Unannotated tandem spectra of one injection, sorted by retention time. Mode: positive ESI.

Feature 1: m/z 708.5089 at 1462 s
251.0468:13 327.0777:100 328.0813:27 383.1400:18 495.2654:11 551.3285:37 552.3322:15 575.4641:6 607.3902:63 608.3939:28 609.3962:6 663.4526:76 664.4557:31 665.4578:11

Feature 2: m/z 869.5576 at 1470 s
444.2306:8 445.2368:13 459.2177:9 459.2538:12 460.2235:6 473.2325:15 474.2396:9 487.2494:44 488.2524:13 531.2390:11 532.2446:8 591.2599:17 592.2621:6 869.5573:100

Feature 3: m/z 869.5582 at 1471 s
444.2306:12 445.2372:13 459.2180:11 459.2541:13 472.2265:6 473.2335:16 474.2396:14 487.2493:51 488.2525:17 489.2268:6 531.2390:11 532.2437:10 591.2604:17 869.5577:100

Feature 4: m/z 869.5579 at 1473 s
444.2302:13 445.2382:14 459.2179:11 459.2538:13 472.2264:9 473.2321:17 474.2387:14 487.2487:57 488.2522:24 531.2388:15 532.2448:8 591.2589:19 592.2639:7 869.5576:100

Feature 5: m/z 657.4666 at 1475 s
90.9766:19 589.4794:100 590.4816:38 591.4851:9 655.5606:5

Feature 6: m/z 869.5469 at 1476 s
444.2305:8 445.2370:14 459.2160:13 459.2519:9 472.2238:8 473.2310:16 474.2373:10 487.2482:41 488.2518:16 531.2397:11 532.2437:7 591.2581:22 592.2617:6 869.5554:100

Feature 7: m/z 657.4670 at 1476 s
90.9767:16 589.4799:100 590.4836:39 591.4852:9 655.5606:5

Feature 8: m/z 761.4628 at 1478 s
417.2055:4 419.2202:4 431.1848:10 432.1924:6 433.2376:10 434.2411:5 445.2020:15 446.2075:13 447.2165:8 459.2189:8 460.2245:11 461.2311:12 533.2542:4 761.4617:100

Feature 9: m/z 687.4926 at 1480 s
323.1985:29 324.2022:7 341.2090:19 619.5064:30 620.5093:22 685.4352:100 685.5706:5

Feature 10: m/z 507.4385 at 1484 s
507.3288:12 507.4381:100 507.4768:12

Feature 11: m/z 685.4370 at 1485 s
683.5965:2 685.4357:100

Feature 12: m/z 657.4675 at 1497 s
90.9766:11 589.4801:100 590.4847:36 591.4862:9

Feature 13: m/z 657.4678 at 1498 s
90.9769:15 589.4807:100 590.4835:37 591.4865:6

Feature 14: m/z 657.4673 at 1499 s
90.9767:11 589.4796:100 590.4828:41 591.4860:8

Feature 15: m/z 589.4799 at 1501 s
311.2575:2 589.4802:100

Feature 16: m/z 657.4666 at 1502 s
90.9769:22 589.4799:100 590.4830:34 591.4867:7

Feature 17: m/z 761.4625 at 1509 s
417.2074:8 431.1863:12 431.2221:7 432.1915:7 433.2374:13 445.2019:20 446.2084:12 447.2173:9 459.2175:9 460.2257:15 461.2311:13 462.2358:6 701.4429:8 761.4638:100

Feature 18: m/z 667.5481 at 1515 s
665.5342:4 667.5482:100

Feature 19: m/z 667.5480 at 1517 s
665.5334:3 667.5482:100

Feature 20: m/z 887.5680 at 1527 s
431.1859:8 433.2002:7 433.2381:10 434.2438:8 445.2021:11 446.2071:12 447.2175:11 459.2175:25 460.2237:30 461.2311:23 473.2323:8 505.2222:15 533.2538:13 887.5670:100

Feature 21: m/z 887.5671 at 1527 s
431.1863:7 433.2377:8 445.2020:6 446.2081:5 447.2175:7 459.2172:15 460.2240:18 461.2320:18 462.2353:5 473.2335:5 474.2392:4 505.2245:7 533.2547:10 887.5673:100

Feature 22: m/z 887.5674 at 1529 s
431.1874:9 433.2380:10 434.2426:5 445.2015:10 446.2070:8 447.2159:10 459.2174:17 460.2238:22 461.2315:16 462.2368:4 473.2330:7 505.2228:10 533.2548:9 887.5667:100

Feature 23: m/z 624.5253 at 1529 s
623.5212:100 624.5252:45

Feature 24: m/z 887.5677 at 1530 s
431.1862:7 433.2378:9 434.2434:6 445.2020:11 446.2085:8 447.2165:10 459.2176:19 460.2241:23 461.2319:19 462.2356:5 473.2330:6 505.2233:7 533.2542:9 887.5667:100

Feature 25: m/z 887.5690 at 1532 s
431.1870:7 433.2383:10 434.2437:6 445.2018:9 446.2080:8 447.2166:9 459.2176:17 460.2249:22 461.2322:16 462.2358:5 473.2335:6 505.2230:8 533.2548:9 887.5679:100

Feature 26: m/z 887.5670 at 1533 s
431.1867:9 433.2382:12 434.2431:7 445.2020:12 446.2083:8 447.2172:11 459.2182:21 460.2246:25 461.2318:18 462.2357:6 473.2332:8 505.2233:9 533.2544:10 887.5678:100

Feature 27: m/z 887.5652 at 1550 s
431.1853:14 445.2017:18 446.2083:12 459.2174:64 460.2233:37 461.2303:23 473.2331:34 487.2487:15 515.2445:17 575.2650:100 576.2681:38 869.5569:12 885.5514:64 887.5620:30

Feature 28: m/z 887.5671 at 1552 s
445.2018:24 445.2382:15 446.2077:16 459.2178:59 460.2238:45 461.2315:27 473.2335:35 474.2380:17 487.2497:16 515.2443:17 575.2652:100 576.2685:40 885.5521:82 887.5616:31

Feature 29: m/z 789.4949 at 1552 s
431.1869:13 432.1904:7 433.2377:19 434.2415:6 445.2022:22 445.2386:6 446.2078:14 447.2161:12 459.2170:10 460.2238:19 461.2320:15 462.2370:6 533.2539:7 789.4940:100

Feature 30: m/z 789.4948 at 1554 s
417.2071:7 419.2216:5 431.1871:12 432.1924:8 433.2383:17 434.2433:6 445.2020:19 446.2064:9 447.2161:9 459.2170:10 460.2245:17 461.2317:14 505.2216:7 789.4944:100

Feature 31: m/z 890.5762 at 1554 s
445.1996:12 445.2361:13 459.2174:41 460.2215:59 461.2271:24 473.2330:28 474.2363:30 488.2523:13 516.2468:15 575.2646:62 576.2679:100 577.2706:23 870.5603:17 888.5653:36

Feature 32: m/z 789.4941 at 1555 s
417.2069:7 431.1858:11 432.1917:4 433.2388:15 445.2017:16 446.2068:10 447.2154:12 459.2170:10 460.2238:17 461.2317:14 462.2347:4 473.2330:5 505.2229:6 789.4936:100

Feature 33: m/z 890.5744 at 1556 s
445.2358:12 459.2166:44 460.2213:59 461.2285:25 473.2326:30 474.2363:35 487.2478:12 515.2440:15 516.2472:13 575.2651:64 576.2678:100 577.2709:24 870.5598:17 888.5643:39

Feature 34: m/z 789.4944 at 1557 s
417.2075:6 431.1859:12 432.1921:7 433.2381:12 434.2423:5 445.2011:15 446.2075:11 447.2165:10 459.2177:10 460.2249:17 461.2309:15 473.2316:5 505.2230:6 789.4944:100

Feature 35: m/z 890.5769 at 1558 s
445.2005:16 446.2414:13 459.2172:50 460.2215:64 461.2274:31 473.2330:32 474.2364:32 488.2518:16 516.2470:18 575.2643:67 576.2681:100 577.2711:24 870.5607:21 888.5644:47

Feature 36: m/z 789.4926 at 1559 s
417.2072:4 419.2217:6 431.1875:11 432.1918:6 433.2381:9 434.2416:8 445.2029:16 446.2090:11 447.2164:10 459.2169:10 460.2252:16 461.2318:11 505.2217:7 789.4955:100

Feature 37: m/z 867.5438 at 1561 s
431.1862:16 433.2389:16 445.2025:20 446.2076:17 447.2164:15 459.2185:22 460.2248:43 461.2321:33 505.2235:17 533.2541:34 592.2672:12 593.2753:40 594.2798:18 867.5417:100

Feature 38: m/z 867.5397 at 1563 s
433.2380:16 445.2017:22 446.2083:15 447.2165:17 459.2180:23 460.2250:43 461.2313:31 462.2368:12 505.2232:14 533.2538:31 534.2571:12 593.2751:40 594.2774:12 867.5417:100

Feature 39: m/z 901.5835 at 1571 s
431.2221:12 459.2172:14 461.2312:19 473.1971:27 474.2001:12 487.2124:19 487.2482:15 488.2177:14 517.2594:11 561.2490:18 622.2778:14 623.2847:80 624.2887:33 901.5822:100

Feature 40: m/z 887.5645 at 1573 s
431.1861:11 433.2385:13 434.2418:8 445.2013:14 446.2068:10 447.2165:12 459.2178:19 460.2245:22 461.2312:22 462.2358:7 473.2336:10 505.2230:10 533.2532:8 887.5665:100

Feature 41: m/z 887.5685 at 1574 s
431.1859:11 432.1913:7 433.2380:17 434.2433:7 445.2018:18 446.2066:12 447.2169:13 459.2178:20 460.2245:25 461.2316:22 473.2330:8 505.2224:9 533.2543:11 887.5667:100

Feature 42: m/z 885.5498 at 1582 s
431.1867:16 432.1927:10 433.2375:23 434.2426:11 445.2012:25 445.2375:10 446.2079:15 447.2159:18 459.2179:26 460.2243:34 461.2327:28 473.2332:13 505.2226:11 885.5511:100

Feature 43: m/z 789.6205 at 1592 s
446.2054:5 789.6218:100

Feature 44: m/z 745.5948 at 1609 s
743.5795:5 745.5941:100

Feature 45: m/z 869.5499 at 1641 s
90.9766:77 158.9642:35 226.9516:100 294.9384:10 362.9262:22 430.9139:24 461.2303:5 498.8999:8 566.8884:7 634.8760:8 702.8613:8 770.8510:6 799.6735:5 869.5565:14

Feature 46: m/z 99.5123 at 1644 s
55.9343:12 57.9348:19 59.9300:12 72.9369:51 77.9985:46 78.9988:20 81.9372:20 82.9963:9 87.0039:100 88.0042:37 89.0019:13 96.0092:21 97.0094:28 98.0070:17

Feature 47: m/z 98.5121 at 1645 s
55.9342:8 57.9348:10 59.9302:6 72.9369:43 74.9376:4 77.9987:36 78.9990:8 81.9375:24 82.9964:17 87.0040:100 88.0040:26 89.0022:6 96.0093:25 97.0095:18

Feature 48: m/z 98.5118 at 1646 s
55.9344:7 57.9349:6 68.9932:6 72.9370:39 77.9987:37 78.9989:7 81.9374:18 82.9963:15 86.0060:5 87.0040:100 88.0042:15 89.0018:5 96.0093:21 97.0098:12

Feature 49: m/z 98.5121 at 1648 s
55.9342:3 68.9935:7 72.9371:24 77.0011:3 77.9987:56 78.9992:5 81.9374:14 82.9966:26 86.0064:4 87.0040:100 88.0042:10 96.0095:19 97.0001:3 97.0097:6

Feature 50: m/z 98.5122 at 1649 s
55.9344:4 68.9933:7 72.9371:30 77.0013:3 77.9988:52 78.9989:4 81.9373:14 82.9966:22 86.0064:5 87.0040:100 88.0042:8 96.0096:17 96.9995:3 97.0096:5

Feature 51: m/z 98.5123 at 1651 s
55.9345:3 68.9935:7 72.9371:25 77.0009:3 77.9987:52 78.9990:3 81.9375:13 82.9965:24 86.0062:4 87.0041:100 88.0045:6 96.0096:16 96.9997:4 97.0098:3

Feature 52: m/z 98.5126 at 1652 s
55.9346:4 68.9934:9 72.9371:26 77.0010:2 77.9987:50 78.9993:2 81.9375:12 82.9965:22 86.0063:4 87.0040:100 88.0041:6 96.0094:16 96.9997:4 97.0095:4

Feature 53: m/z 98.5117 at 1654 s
55.9347:4 68.9935:7 72.9372:24 77.0012:2 77.9988:51 78.9992:2 81.9376:13 82.9967:24 86.0065:5 87.0041:100 88.0047:5 96.0096:18 97.0000:3 97.0102:2

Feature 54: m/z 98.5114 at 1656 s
55.9344:7 68.9935:8 72.9370:38 77.9988:50 78.9992:3 81.9376:18 82.9966:22 86.0064:5 87.0040:100 88.0042:5 90.9480:3 96.0094:18 96.9995:4 97.0101:2

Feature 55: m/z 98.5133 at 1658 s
55.9342:5 68.9935:6 70.9418:2 72.9370:24 77.9987:43 81.9372:14 82.9964:20 86.0064:5 87.0040:100 88.0043:5 90.9476:2 96.0092:19 96.9995:3 97.0096:5

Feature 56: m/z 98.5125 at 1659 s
55.9341:6 68.9938:7 72.9370:37 77.9986:40 81.9374:19 82.9966:22 86.0061:4 87.0040:100 88.0041:4 90.9476:3 95.9529:3 96.0092:18 96.9995:3 97.0098:3

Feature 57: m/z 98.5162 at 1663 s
55.9343:9 68.9933:4 70.9412:2 72.9370:39 77.0003:2 77.9985:39 81.9374:19 82.9966:15 86.0066:6 87.0039:100 88.0042:4 90.9479:4 96.0094:16 96.9996:3

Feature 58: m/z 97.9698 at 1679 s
55.9341:10 72.9369:33 77.9986:33 81.9373:19 82.9963:11 86.0063:4 87.0038:100 96.0094:18

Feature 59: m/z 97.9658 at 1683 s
55.9346:6 68.9932:5 72.9370:32 77.9986:40 81.9374:19 82.9967:17 87.0040:100 88.0043:4 96.0095:22

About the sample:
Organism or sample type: Pseudo-nitzschia multistriata
Instrument: Bruker Daltonics maXis series
Preparation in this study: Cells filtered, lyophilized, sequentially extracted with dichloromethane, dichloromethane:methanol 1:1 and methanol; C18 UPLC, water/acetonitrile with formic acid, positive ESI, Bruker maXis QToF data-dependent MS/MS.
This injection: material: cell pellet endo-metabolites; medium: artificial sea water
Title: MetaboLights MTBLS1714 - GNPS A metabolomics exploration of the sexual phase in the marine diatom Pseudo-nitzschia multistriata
